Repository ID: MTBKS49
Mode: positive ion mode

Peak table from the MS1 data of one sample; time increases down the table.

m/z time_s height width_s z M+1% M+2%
195.992 1070 9.0e1 8 - - -
146.981 1070 8.6e1 10 - - -
102.507 1070 7.7e1 5 - - -
105.959 1070 7.6e1 5 - - -
112.518 1070 7.0e1 7 - - -
238.892 1070 6.7e1 3 - - -
285.901 1070 5.1e1 3 - - -
313.899 1071 1.3e2 6 - - -
109.966 1071 8.6e1 5 - - -
108.962 1071 1.6e2 9 - - -
496.238 1071 1.4e2 6 2 81 -
155.968 1071 1.1e2 7 - - -
179.993 1071 4.2e1 2 - - -
178.989 1072 1.8e2 7 - - -
126.969 1072 1.2e2 11 - - -
149.988 1072 1.1e2 9 - - -
110.952 1072 6.0e1 5 - - -
341.891 1072 5.9e1 3 - - -
135.927 1073 1.6e2 3 - - -
176.952 1073 1.6e2 3 - - -
137.924 1073 6.6e1 2 - - -
281.852 1073 5.3e1 8 - - -
300.873 1074 9.9e1 5 - - -
279.855 1074 7.4e1 9 - - -
241.880 1074 6.7e1 7 - - -
158.000 1074 5.8e1 11 - - -
254.886 1075 5.3e1 5 - - -
105.955 1075 4.4e1 3 - - -
109.968 1075 4.9e1 2 - - -
110.017 1076 1.1e2 12 - - -
112.958 1077 9.9e1 13 - - -
330.788 1077 5.1e1 2 - - -
245.858 1077 4.4e1 8 - - -
242.887 1077 4.3e1 4 - - -
122.964 1078 4.4e1 8 - - -
114.962 1078 1.8e2 24 - - -
263.865 1078 8.6e1 7 - - -
186.955 1079 1.7e2 3 - - -
363.780 1079 9.7e1 9 - - -
304.885 1079 6.7e1 4 1 35 -
